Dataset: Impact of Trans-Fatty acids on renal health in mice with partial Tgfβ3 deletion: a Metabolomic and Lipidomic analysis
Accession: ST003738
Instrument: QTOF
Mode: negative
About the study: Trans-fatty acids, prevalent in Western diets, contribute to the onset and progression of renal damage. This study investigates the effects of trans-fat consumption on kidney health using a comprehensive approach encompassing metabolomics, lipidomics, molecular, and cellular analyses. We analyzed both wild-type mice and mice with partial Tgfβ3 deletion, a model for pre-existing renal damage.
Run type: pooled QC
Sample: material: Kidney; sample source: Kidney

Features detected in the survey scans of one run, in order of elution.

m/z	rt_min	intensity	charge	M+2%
444.146	3.41	1.3e3	-	-
592.201	3.41	1.1e3	-	-
387.197	3.41	1.1e3	-	-
119.010	3.41	1.1e3	-	-
430.166	3.41	9.7e2	-	-
221.975	3.42	9.6e2	-	-
474.192	3.44	3.8e3	1	-
445.239	3.44	1.6e3	-	-
399.148	3.44	1.5e3	-	-
409.263	3.44	1.3e3	-	-
419.241	3.44	1.1e3	-	-
634.371	3.44	1.1e3	-	-
263.867	3.44	9.6e2	-	-
297.244	3.46	1.6e3	-	-
592.361	3.47	1.7e3	1	-
464.163	3.47	1.1e3	-	-
466.330	3.49	1.9e3	-	-
90.998	3.51	3.2e3	-	-
449.268	3.52	1.4e3	1	-
368.006	3.52	1.1e3	-	-
236.950	3.52	1.0e3	-	-
256.954	3.54	2.2e3	-	-
806.216	3.56	3.6e3	-	-
511.304	3.56	1.7e3	1	-
668.414	3.56	1.4e3	-	-
230.956	3.56	1.1e3	-	-
652.383	3.57	2.1e3	1	-
594.342	3.61	2.8e3	1	-
807.218	3.61	1.9e3	-	-
464.310	3.62	1.6e3	-	-
402.976	3.62	9.9e2	-	-
202.929	3.62	9.8e2	-	-
638.399	3.64	1.1e3	-	-
378.081	3.64	9.6e2	-	-
445.254	3.66	2.0e3	-	-
253.217	3.66	1.5e3	-	-
636.386	3.66	1.4e3	-	-
498.213	3.66	1.2e3	-	-
198.966	3.67	2.5e3	-	-
100.953	3.67	1.4e3	-	-
401.291	3.67	1.2e3	-	-
480.150	3.67	1.1e3	-	-
640.352	3.69	1.3e3	-	-
622.339	3.72	1.4e3	-	-
662.402	3.72	1.0e3	-	-
654.366	3.74	2.0e3	1	-
596.356	3.76	2.9e3	1	-
578.346	3.79	2.0e3	1	-
395.220	3.79	1.3e3	-	-
164.943	3.79	1.1e3	-	-
475.228	3.79	9.7e2	-	-
473.164	3.81	2.6e3	-	-
463.209	3.81	2.5e3	1	-
489.207	3.81	1.8e3	-	-
461.215	3.81	1.4e3	-	-
570.279	3.81	1.2e3	-	-
579.227	3.81	1.2e3	-	-
666.399	3.82	3.2e3	1	-
580.233	3.82	3.0e3	1	25
552.367	3.82	2.5e3	-	-
504.182	3.82	2.4e3	-	-
438.272	3.82	2.0e3	-	-
684.409	3.82	1.7e3	-	-
596.278	3.82	1.1e3	-	-
623.217	3.84	3.2e3	-	-
624.222	3.84	2.7e3	-	-
625.230	3.84	2.4e3	1	-
518.162	3.84	1.5e3	-	-
698.425	3.87	2.2e3	1	-
568.195	3.87	1.5e3	-	-
642.216	3.87	1.4e3	1	-
494.161	3.89	3.5e3	1	-
437.213	3.89	3.3e3	1	-
371.221	3.89	2.2e3	-	-
451.228	3.89	2.0e3	-	-
466.165	3.89	1.6e3	-	-
439.135	3.89	1.6e3	-	-
415.134	3.89	1.2e3	-	-
508.212	3.89	1.2e3	-	-
405.174	3.89	1.2e3	-	-
413.212	3.91	3.6e3	1	-
470.160	3.91	3.2e3	1	-
456.182	3.91	2.9e3	1	-
152.995	3.91	1.7e3	-	-
389.209	3.91	1.6e3	-	-
409.192	3.91	1.4e3	-	-
505.204	3.91	1.2e3	-	-
618.216	3.92	1.8e3	1	-
427.229	3.92	1.6e3	-	-
491.184	3.92	1.3e3	-	-
433.191	3.92	1.3e3	-	-
654.374	3.94	1.1e3	-	-
668.287	3.97	1.3e3	-	-
620.337	3.97	1.3e3	-	-
636.351	3.99	3.3e3	1	-
713.286	4.01	1.4e3	-	-
409.273	4.06	2.4e3	1	-
145.896	4.07	9.9e2	-	-
207.977	4.09	1.1e3	-	-
119.009	4.16	1.2e3	-	-
